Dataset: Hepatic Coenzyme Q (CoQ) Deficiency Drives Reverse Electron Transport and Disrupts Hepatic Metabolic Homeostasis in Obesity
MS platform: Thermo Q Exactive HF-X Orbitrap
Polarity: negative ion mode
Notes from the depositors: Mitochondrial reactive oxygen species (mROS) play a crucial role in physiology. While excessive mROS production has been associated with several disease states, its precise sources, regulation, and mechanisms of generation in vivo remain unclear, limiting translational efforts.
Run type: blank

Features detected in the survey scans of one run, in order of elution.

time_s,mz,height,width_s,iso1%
891,480.863,7.2e3,11,-
891,239.060,6.3e3,14,-
892,140.987,2.1e4,29,-
892,270.850,9.0e3,99,-
894,247.985,6.3e3,14,-
895,434.932,7.7e3,11,-
895,134.047,7.1e3,18,-
898,268.851,8.4e3,18,-
898,143.992,7.6e3,6,-
898,268.924,6.0e3,27,-
901,216.946,1.4e4,35,-
901,281.960,9.6e3,94,-
901,347.932,8.2e3,32,-
901,253.217,6.3e3,12,-
901,234.983,6.3e3,25,-
902,92.977,1.4e4,63,-
902,94.957,9.3e3,66,-
902,296.931,6.7e3,22,-
902,71.014,5.7e3,10,-
903,94.930,1.2e4,22,-
903,122.022,9.8e3,48,-
903,141.078,9.5e3,100,-
903,338.941,7.0e3,19,-
903,150.948,6.5e3,29,-
905,128.035,1.1e4,8,-
905,272.922,9.6e3,8,-
905,240.876,8.0e3,11,-
905,91.030,7.7e3,57,-
905,194.869,7.2e3,13,-
906,248.847,9.7e3,23,-
907,264.161,6.3e3,11,-
909,129.019,5.5e3,15,-
910,192.949,1.7e4,83,-
910,150.938,1.6e4,88,-
910,134.978,8.6e3,8,-
910,94.956,7.4e3,5,-
910,363.964,7.2e3,19,-
910,207.927,7.0e3,9,-
910,314.945,5.9e3,9,-
911,216.944,1.7e4,92,-
911,172.917,1.7e4,41,-
913,172.974,1.9e4,80,-
913,404.865,1.3e4,68,-
913,141.109,1.2e4,34,-
913,164.940,1.0e4,84,-
913,205.160,1.0e4,110,-
913,116.935,9.7e3,85,-
913,314.894,8.0e3,9,-
913,137.061,7.8e3,13,-
913,420.842,7.1e3,16,-
913,267.091,6.6e3,15,-
914,380.904,5.0e4,95,-
914,176.843,2.4e4,84,-
914,330.964,1.7e4,79,-
914,168.949,1.4e4,89,-
914,172.833,1.2e4,35,-
914,95.031,1.1e4,16,-
914,237.953,1.1e4,13,-
914,233.982,8.7e3,35,-
915,296.988,1.4e4,45,-
915,274.880,1.2e4,26,-
915,78.959,7.3e3,16,-
918,364.873,2.5e4,47,-
918,140.925,1.1e4,36,-
918,270.889,9.0e3,31,-
918,296.931,8.4e3,11,-
918,95.025,7.2e3,11,-
918,72.993,6.7e3,14,-
918,185.082,6.5e3,12,-
918,95.015,5.9e3,12,-
919,340.912,4.9e4,76,-
919,236.992,2.4e4,103,-
919,141.047,2.0e4,63,-
919,202.029,1.8e4,25,-
919,173.000,1.7e4,12,-
919,100.969,1.0e4,49,-
919,213.186,8.6e3,13,-
919,173.119,8.1e3,6,-
919,528.879,8.1e3,7,-
919,118.933,6.4e3,11,-
921,206.950,3.8e4,140,-
921,180.840,1.3e4,57,-
921,256.938,8.1e3,27,-
921,134.047,7.2e3,33,-
921,83.036,6.9e3,11,-
921,220.011,5.7e3,7,-
922,235.974,5.3e4,27,-
922,140.987,2.1e4,11,-
922,90.924,9.3e3,73,-
922,71.014,6.2e3,10,-
924,203.023,4.1e4,29,-
924,202.988,1.5e4,22,-
924,174.950,1.1e4,19,-
924,140.956,1.0e4,113,-
924,314.980,8.3e3,6,-
924,148.950,7.3e3,20,-
925,372.974,2.2e4,26,-
925,103.004,1.3e4,30,-
925,217.119,1.2e4,46,-
926,165.019,5.3e4,51,-
926,224.993,2.1e4,18,-
926,117.056,1.5e4,69,-
926,596.935,1.2e4,15,-
926,291.975,9.1e3,14,-
926,562.855,8.3e3,11,-
926,628.827,7.3e3,11,-
928,114.920,5.7e4,144,-
928,316.950,3.6e4,15,-
928,232.929,2.9e4,20,-
928,116.918,2.7e4,139,-
928,158.993,2.5e4,22,-
928,75.009,2.2e4,43,-
928,101.024,1.9e4,44,-
928,474.940,1.8e4,12,-
928,115.004,1.7e4,29,-
928,190.919,1.7e4,28,-
928,443.867,1.6e4,8,-
928,340.002,1.6e4,25,-
928,315.927,1.5e4,11,-
928,532.981,1.5e4,11,-
928,219.999,1.5e4,21,-
928,372.889,1.4e4,16,-
928,431.887,1.4e4,8,-
928,528.879,1.2e4,7,-
928,175.035,1.2e4,28,-
928,532.888,1.1e4,12,-
928,180.941,8.6e3,12,-
928,296.883,7.9e3,9,-
928,114.020,7.6e3,15,-
928,141.078,7.0e3,26,-
929,237.871,4.0e4,12,-
929,480.957,3.9e4,21,-
929,177.949,2.8e4,8,-
929,260.952,2.7e4,9,-
929,556.943,2.5e4,9,-
929,520.949,2.4e4,18,-
929,242.873,2.4e4,14,-
929,446.876,2.3e4,69,-
929,538.998,1.9e4,11,-
929,147.030,1.9e4,44,-
929,240.908,1.8e4,8,-
929,514.932,1.8e4,16,-
929,522.862,1.6e4,13,-
929,313.898,1.5e4,40,-
929,100.968,1.4e4,22,-
929,416.899,1.0e4,53,-
930,438.946,5.0e4,24,-
930,238.870,4.4e4,12,-
930,234.872,4.3e4,9,-
930,156.943,4.1e4,7,-
930,175.953,3.9e4,18,-
930,314.894,3.8e4,8,-
930,235.920,3.8e4,9,-
930,296.937,3.5e4,8,-
930,216.945,3.2e4,21,-
930,496.988,2.9e4,21,-
930,236.870,2.7e4,9,-
930,562.960,2.7e4,14,-
930,237.916,2.6e4,9,-
930,580.904,2.5e4,14,-
930,498.901,2.3e4,16,-
930,239.872,2.2e4,12,-
930,638.946,2.1e4,18,-
930,283.029,2.1e4,23,-
930,316.889,2.0e4,6,-
930,538.893,1.9e4,15,-
930,239.911,1.7e4,7,-
930,456.890,1.5e4,9,-
930,217.121,1.3e4,15,-
930,162.894,1.1e4,15,-
930,160.893,8.6e3,9,-
931,274.879,4.6e4,4,-
931,177.903,4.3e4,8,-
931,129.056,4.3e4,61,-
931,504.918,4.0e4,23,-
931,274.891,3.6e4,7,-
931,136.975,3.3e4,33,-
931,462.907,3.2e4,58,-
931,351.869,3.0e4,11,-
931,100.926,2.9e4,7,-
931,187.906,2.7e4,6,-
931,463.012,2.7e4,22,-
931,141.921,2.6e4,8,-
931,157.087,2.4e4,86,-
931,176.895,2.1e4,11,-
931,138.965,2.1e4,23,-
931,359.015,2.1e4,14,-
931,178.843,2.0e4,153,-
931,432.929,1.9e4,14,-
931,572.974,1.9e4,14,-
931,80.917,1.6e4,76,-
931,586.921,1.4e4,24,-
931,372.865,1.4e4,9,-
931,544.910,1.3e4,18,-
931,604.865,1.2e4,11,-
931,360.908,1.2e4,14,-
931,302.999,1.2e4,22,-
931,130.087,1.1e4,50,-
931,158.939,1.0e4,6,-
931,381.913,9.7e3,8,-
